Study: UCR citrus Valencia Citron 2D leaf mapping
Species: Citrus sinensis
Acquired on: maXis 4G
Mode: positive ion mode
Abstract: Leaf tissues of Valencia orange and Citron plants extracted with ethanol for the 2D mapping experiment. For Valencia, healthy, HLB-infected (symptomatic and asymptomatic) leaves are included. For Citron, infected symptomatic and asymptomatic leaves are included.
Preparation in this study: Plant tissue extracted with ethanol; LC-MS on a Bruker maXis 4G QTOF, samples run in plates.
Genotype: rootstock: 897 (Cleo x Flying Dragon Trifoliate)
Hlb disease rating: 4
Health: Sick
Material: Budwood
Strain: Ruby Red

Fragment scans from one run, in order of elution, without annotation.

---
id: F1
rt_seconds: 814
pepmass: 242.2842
productMz: [86.1058, 90.9787, 115.9665, 158.9632, 161.9705, 163.1056, 179.9793, 187.1050, 201.0602, 209.1534, 210.8745, 211.0755, 228.8979, 233.8914, 242.2823]
RelativeIntensity: [8, 11, 6, 26, 6, 8, 14, 6, 5, 5, 5, 8, 10, 14, 100]

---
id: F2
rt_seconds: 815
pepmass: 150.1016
productMz: [80.9489, 108.0471, 119.0832, 124.0854, 150.1038]
RelativeIntensity: [10, 13, 13, 5, 100]

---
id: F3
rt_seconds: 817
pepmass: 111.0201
productMz: [88.0051, 92.9998, 97.0096, 98.0085, 100.0118, 101.0629, 106.0153, 109.0152, 111.0176]
RelativeIntensity: [53, 6, 100, 20, 7, 7, 87, 10, 8]

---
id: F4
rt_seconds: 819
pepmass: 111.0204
productMz: [79.0011, 83.0603, 84.9492, 88.0042, 96.9858, 97.0094, 97.0791, 98.0060, 100.0159, 102.9703, 106.0142, 109.0190, 111.0192]
RelativeIntensity: [10, 8, 7, 31, 6, 100, 11, 17, 12, 9, 59, 36, 10]

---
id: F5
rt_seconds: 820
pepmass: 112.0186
productMz: [82.9369, 86.0595, 88.0048, 89.0037, 89.9255, 96.9901, 97.0109, 98.0085, 100.0133, 100.9986, 106.0111, 107.0102, 110.0164]
RelativeIntensity: [11, 10, 77, 45, 10, 11, 100, 49, 64, 5, 25, 34, 28]

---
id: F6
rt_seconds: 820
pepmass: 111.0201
productMz: [78.9994, 88.0060, 89.0008, 96.0080, 97.0102, 97.9986, 100.0837, 100.9714, 106.0143, 109.0174, 111.0206]
RelativeIntensity: [16, 17, 4, 7, 100, 16, 6, 3, 69, 13, 6]

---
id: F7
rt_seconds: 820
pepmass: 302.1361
productMz: [80.9481, 90.9757, 119.0877, 138.0904, 139.0903, 174.1342, 175.0637, 184.8862, 202.1243, 204.2007, 216.9226, 229.0820, 235.0979, 243.1021, 249.9370, 255.9031, 300.1422, 300.1803, 300.2786, 302.1360]
RelativeIntensity: [11, 17, 14, 8, 8, 10, 7, 7, 8, 5, 10, 6, 10, 8, 7, 8, 8, 23, 7, 100]

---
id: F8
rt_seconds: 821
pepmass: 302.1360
productMz: [80.9462, 96.9225, 104.0032, 134.0944, 184.8885, 197.0745, 216.9152, 232.0967, 233.8975, 258.1398, 260.2872, 302.1360]
RelativeIntensity: [9, 6, 6, 9, 7, 8, 9, 5, 10, 7, 12, 100]

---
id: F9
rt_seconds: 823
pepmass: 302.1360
productMz: [80.9464, 82.9415, 90.9768, 117.0345, 134.9977, 148.9296, 163.0023, 164.9235, 184.1132, 185.8855, 192.8909, 203.0334, 216.8981, 231.1542, 232.0656, 233.1201, 235.1195, 237.7422, 262.1153, 280.0372, 286.1210, 299.3253, 300.1253, 300.1689, 300.2896, 302.1366]
RelativeIntensity: [8, 8, 12, 9, 9, 9, 7, 8, 9, 10, 6, 10, 8, 11, 12, 16, 17, 5, 16, 9, 9, 9, 7, 9, 10, 100]

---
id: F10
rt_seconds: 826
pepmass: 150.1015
productMz: [80.9469, 82.9322, 107.0697, 110.0494, 110.0711, 111.0704, 122.0765, 124.0491, 126.0663, 150.0997]
RelativeIntensity: [19, 7, 6, 8, 14, 14, 7, 7, 8, 100]

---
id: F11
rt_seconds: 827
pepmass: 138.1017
productMz: [80.9453, 108.0687, 112.0765, 116.9732, 118.0290, 119.0604, 121.0774, 122.0958, 136.0143, 138.1027]
RelativeIntensity: [4, 4, 4, 5, 5, 4, 3, 3, 5, 100]

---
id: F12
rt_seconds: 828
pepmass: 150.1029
productMz: [80.9463, 82.9473, 106.9697, 107.9662, 109.0780, 110.0696, 116.9756, 133.0775, 134.0642, 138.9804, 150.1004]
RelativeIntensity: [28, 7, 9, 6, 16, 11, 8, 9, 8, 6, 100]

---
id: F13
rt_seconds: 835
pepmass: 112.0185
productMz: [79.9968, 88.0016, 92.0052, 97.0108, 98.0079, 106.0115, 107.0135, 109.0176, 110.0129, 112.0198]
RelativeIntensity: [12, 29, 12, 100, 30, 22, 23, 26, 15, 15]

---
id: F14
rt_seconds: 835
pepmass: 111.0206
productMz: [78.9991, 83.0587, 88.0061, 92.1043, 94.0709, 96.9493, 97.0107, 97.0731, 98.0075, 101.0108, 102.9558, 105.8511, 106.0173, 107.0127, 109.0188]
RelativeIntensity: [16, 11, 26, 12, 11, 13, 100, 8, 36, 14, 15, 14, 22, 18, 14]

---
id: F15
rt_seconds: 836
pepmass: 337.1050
productMz: [93.0710, 107.9642, 140.0692, 151.1655, 158.9641, 167.9236, 182.8980, 186.0993, 190.8975, 199.0621, 208.9096, 226.9572, 232.8796, 250.9039, 259.1608, 268.9297, 270.8637, 271.9705, 283.1951, 286.9966, 294.2027, 298.1881, 303.2900, 311.9134, 335.1744, 337.1057]
RelativeIntensity: [2, 3, 2, 2, 2, 4, 2, 2, 9, 2, 2, 2, 2, 1, 3, 1, 2, 2, 3, 2, 2, 1, 1, 2, 3, 100]

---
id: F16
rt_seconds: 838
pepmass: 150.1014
productMz: [80.9490, 82.9432, 83.0604, 110.0801, 110.0948, 122.0816, 123.9751, 150.1038]
RelativeIntensity: [19, 8, 11, 6, 10, 11, 11, 100]

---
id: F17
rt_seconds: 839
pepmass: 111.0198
productMz: [82.9373, 88.0069, 89.0030, 97.0102, 98.0061, 106.0160, 107.0167, 109.0151]
RelativeIntensity: [12, 11, 11, 100, 5, 19, 8, 21]

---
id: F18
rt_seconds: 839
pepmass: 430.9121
productMz: [82.9436, 90.9765, 158.9610, 167.0313, 175.9460, 206.8901, 224.1430, 226.8935, 226.9487, 227.9575, 235.0427, 245.0782, 250.8658, 263.1543, 263.9859, 290.2303, 294.9352, 296.8982, 296.9883, 302.9728, 310.1878, 320.8548, 352.8104, 362.9200, 362.9981, 392.0179, 400.6648, 427.1566, 428.1580, 428.2846, 428.3461, 428.7099, 428.7463, 429.0465, 429.2719, 429.3267]
RelativeIntensity: [14, 26, 52, 11, 6, 9, 11, 6, 100, 5, 8, 11, 6, 4, 13, 12, 24, 6, 8, 8, 7, 11, 11, 18, 8, 8, 6, 7, 5, 11, 7, 12, 10, 4, 13, 7]

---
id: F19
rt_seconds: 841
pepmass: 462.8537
productMz: [90.9769, 133.9730, 135.0051, 140.0704, 150.0419, 151.0430, 158.9664, 168.0693, 184.8837, 226.9516, 228.9906, 241.0363, 244.9606, 252.8755, 256.9818, 284.8117, 292.9377, 296.8628, 319.2103, 324.8813, 324.9636, 326.8616, 345.9309, 352.7976, 379.3575, 394.8181, 394.9446, 401.9913, 414.9212, 417.7780, 417.8875, 420.9480, 460.0998, 460.2785, 461.1642, 461.2545]
RelativeIntensity: [30, 5, 6, 4, 8, 6, 6, 7, 4, 100, 6, 4, 7, 15, 13, 6, 4, 4, 7, 9, 5, 7, 5, 6, 6, 5, 5, 5, 5, 7, 5, 4, 5, 5, 8, 5]

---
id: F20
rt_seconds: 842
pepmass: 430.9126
productMz: [80.9504, 90.9794, 101.0715, 114.0918, 158.9603, 176.9680, 185.8908, 200.0908, 206.9016, 208.9192, 210.0874, 216.9254, 225.0779, 226.8943, 226.9510, 226.9941, 227.9388, 229.1160, 235.1012, 244.8922, 248.2397, 265.9589, 356.3333, 361.2246, 383.0790, 428.2214, 428.3141, 429.2582, 429.3289]
RelativeIntensity: [4, 14, 5, 5, 36, 6, 4, 5, 4, 4, 4, 7, 3, 5, 100, 7, 8, 5, 3, 5, 5, 3, 5, 6, 4, 4, 6, 4, 8]

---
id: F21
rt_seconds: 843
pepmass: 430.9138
productMz: [90.9754, 117.9584, 121.1007, 150.9289, 158.9648, 160.9675, 184.8873, 226.1630, 226.9030, 226.9494, 232.0500, 232.8771, 233.0708, 279.0478, 282.1747, 282.9783, 295.0774, 306.9721, 318.1870, 323.0339, 327.2177, 361.0108, 369.9830, 388.8529, 389.0014, 428.3037, 429.1500, 429.1803, 429.2229, 429.2877, 429.3036, 429.3483, 429.3861]
RelativeIntensity: [36, 4, 7, 5, 21, 6, 14, 4, 7, 100, 5, 4, 5, 5, 4, 5, 3, 5, 7, 6, 9, 3, 5, 4, 6, 10, 4, 5, 6, 4, 5, 5, 4]

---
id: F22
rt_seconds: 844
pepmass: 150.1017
productMz: [80.9503, 82.9445, 104.9957, 107.9659, 109.0765, 110.0819, 124.0882, 133.0787, 150.1027]
RelativeIntensity: [15, 6, 4, 6, 7, 9, 12, 9, 100]

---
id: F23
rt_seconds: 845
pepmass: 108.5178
productMz: [106.0118]
RelativeIntensity: [100]

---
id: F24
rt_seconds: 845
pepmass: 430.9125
productMz: [80.9465, 90.9766, 125.9795, 132.9633, 135.0029, 157.0217, 158.9620, 159.9663, 161.0169, 185.0503, 226.9506, 226.9916, 227.9587, 260.9268, 263.1032, 290.0968, 294.9424, 304.9806, 312.9687, 319.0418, 354.9777, 356.4335, 361.7804, 363.0020, 365.1124, 372.1631, 374.9171, 383.3424, 384.9656, 409.2453, 428.3127, 428.7376, 429.1699]
RelativeIntensity: [8, 53, 6, 7, 7, 7, 7, 7, 7, 6, 100, 11, 5, 5, 9, 7, 12, 6, 6, 7, 9, 12, 4, 5, 8, 7, 8, 5, 4, 5, 23, 7, 6]

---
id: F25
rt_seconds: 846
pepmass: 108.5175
productMz: [107.9658, 108.0565, 108.0814]
RelativeIntensity: [19, 34, 100]

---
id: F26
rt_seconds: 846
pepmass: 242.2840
productMz: [107.9655, 127.1527, 130.0389, 131.0399, 142.9732, 153.9948, 156.0147, 159.0847, 160.0733, 172.9389, 172.9832, 175.9525, 184.0761, 184.8836, 197.9893, 198.2212, 201.1214, 224.8347, 226.0985, 233.8871, 242.2843]
RelativeIntensity: [13, 5, 5, 7, 4, 9, 5, 7, 4, 8, 10, 5, 5, 14, 5, 4, 5, 5, 6, 6, 100]

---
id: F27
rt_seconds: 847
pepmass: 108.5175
productMz: [108.0554, 108.0805]
RelativeIntensity: [52, 100]

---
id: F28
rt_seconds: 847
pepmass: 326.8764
productMz: [83.0861, 90.9761, 120.9905, 123.9418, 158.9628, 159.9674, 175.0620, 188.9019, 190.9053, 191.0434, 191.9005, 192.0250, 208.9125, 212.0497, 214.0925, 230.8901, 233.1915, 245.8911, 255.0583, 257.0777, 260.1414, 260.9926, 261.8923, 268.1056, 277.9111, 279.9017, 284.9087, 285.1147, 285.1554, 285.9720, 286.9788, 287.3181, 303.1322, 310.2010, 325.1649, 325.2009]
RelativeIntensity: [7, 100, 7, 13, 64, 5, 6, 6, 9, 7, 4, 5, 6, 6, 6, 5, 5, 7, 5, 4, 4, 6, 42, 5, 6, 15, 9, 5, 6, 6, 5, 6, 6, 4, 10, 7]

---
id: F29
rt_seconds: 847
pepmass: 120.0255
productMz: [119.0153, 119.0867, 119.9758, 120.0208]
RelativeIntensity: [22, 49, 100, 65]

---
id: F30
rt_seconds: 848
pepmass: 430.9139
productMz: [80.9456, 90.9770, 107.9623, 132.9826, 158.9633, 194.1547, 226.9508, 238.0455, 242.8109, 248.1219, 248.8579, 252.8745, 256.9829, 268.9621, 284.8148, 297.8537, 298.1216, 305.0133, 322.9307, 328.0789, 346.1783, 348.7912, 350.9633, 358.1888, 362.9213, 362.9659, 363.0084, 363.0858, 363.1989, 365.1299, 385.2327, 388.9554, 393.0518, 429.0635, 429.2704, 429.3336]
RelativeIntensity: [8, 44, 5, 8, 24, 5, 100, 6, 7, 7, 6, 5, 7, 7, 4, 10, 9, 4, 7, 8, 6, 4, 6, 5, 18, 5, 8, 6, 5, 5, 6, 5, 4, 6, 16, 7]

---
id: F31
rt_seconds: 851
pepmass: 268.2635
productMz: [80.9462, 83.0845, 90.9702, 102.0670, 107.9665, 196.1227, 200.9731, 202.8980, 209.1847, 210.0667, 212.0362, 226.2574, 240.1218, 268.2611]
RelativeIntensity: [9, 7, 9, 7, 7, 6, 7, 9, 7, 12, 6, 9, 8, 100]

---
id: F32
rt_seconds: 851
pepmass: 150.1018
productMz: [80.9470, 82.9403, 90.9761, 108.0550, 109.0744, 110.0608, 110.0877, 132.0829, 133.0752, 134.0527, 134.0707, 136.1067, 150.1005]
RelativeIntensity: [10, 6, 6, 17, 5, 6, 7, 11, 7, 7, 9, 7, 100]

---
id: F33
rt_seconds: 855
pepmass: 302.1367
productMz: [80.9470, 121.0644, 132.9884, 135.9683, 212.2402, 215.1461, 216.9186, 217.1107, 230.1004, 256.1391, 256.9745, 287.0093, 300.2180, 300.3192, 302.1360]
RelativeIntensity: [5, 7, 5, 6, 5, 6, 6, 7, 4, 5, 4, 6, 4, 3, 100]

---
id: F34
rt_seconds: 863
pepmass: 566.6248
productMz: [90.9781, 128.1418, 158.9629, 206.8965, 212.2312, 220.0299, 222.9754, 226.9504, 233.9129, 252.8539, 253.8916, 257.1447, 268.1391, 268.3012, 270.3083, 282.2736, 282.3169, 283.3214, 294.9297, 310.1767, 310.3146, 327.8740, 352.7995, 362.9227, 430.9138, 502.0698, 510.5743, 511.5839, 513.4020, 520.3801, 520.5844, 521.5789, 525.0440, 551.0076, 563.5186, 566.6209]
RelativeIntensity: [12, 4, 10, 5, 4, 4, 4, 20, 4, 3, 5, 4, 4, 4, 4, 4, 71, 11, 5, 4, 5, 4, 12, 7, 13, 6, 7, 6, 4, 3, 37, 7, 4, 4, 3, 100]

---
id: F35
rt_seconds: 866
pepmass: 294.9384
productMz: [80.9467, 83.0845, 84.0878, 90.9756, 97.1021, 119.8476, 121.1015, 142.8967, 153.1417, 158.9630, 184.8937, 198.1969, 211.0977, 226.9090, 226.9515, 227.9546, 228.9547, 233.0611, 235.0434, 239.1370, 241.0190, 249.9686, 253.1454, 254.2816, 255.2944, 277.2166, 279.1397, 293.1549, 293.2642, 294.9419]
RelativeIntensity: [22, 11, 11, 75, 14, 8, 13, 13, 8, 66, 10, 14, 7, 15, 100, 10, 8, 9, 10, 9, 9, 5, 10, 12, 7, 5, 7, 7, 14, 13]

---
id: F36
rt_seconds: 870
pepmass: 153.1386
productMz: [97.0744, 109.0753, 110.0703, 111.0867, 112.0881, 113.0698, 135.1021, 136.0916, 136.1093, 153.1369]
RelativeIntensity: [4, 7, 8, 5, 6, 4, 3, 5, 3, 100]

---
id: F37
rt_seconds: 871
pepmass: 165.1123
productMz: [83.0413, 83.0631, 84.0405, 89.9745, 97.1268, 117.9865, 119.0351, 119.9788, 122.0694, 123.0961, 124.0847, 125.0784, 126.0890, 136.0839, 137.1054, 147.0674, 148.0893, 165.1118]
RelativeIntensity: [4, 5, 4, 2, 6, 6, 3, 3, 5, 6, 29, 6, 10, 4, 4, 5, 3, 100]

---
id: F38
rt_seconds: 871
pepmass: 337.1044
productMz: [133.9882, 161.0798, 167.0806, 184.8871, 212.0860, 224.1294, 268.9636, 269.8650, 270.9757, 296.3362, 318.1327, 319.2418, 337.1057]
RelativeIntensity: [6, 5, 7, 10, 5, 4, 3, 3, 5, 4, 5, 5, 100]

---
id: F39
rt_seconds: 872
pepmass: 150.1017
productMz: [80.9456, 95.9891, 133.0733, 134.0511, 150.1022]
RelativeIntensity: [13, 7, 14, 7, 100]

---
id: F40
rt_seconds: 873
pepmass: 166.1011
productMz: [80.9440, 83.0588, 97.0727, 107.0632, 122.0848, 123.0899, 124.0871, 125.0656, 125.0793, 126.0901, 137.1105, 148.0415, 148.0716, 148.0880, 149.0778, 149.1081, 150.0990, 163.1846]
RelativeIntensity: [11, 15, 18, 13, 13, 18, 100, 27, 70, 26, 16, 22, 20, 41, 41, 16, 11, 24]
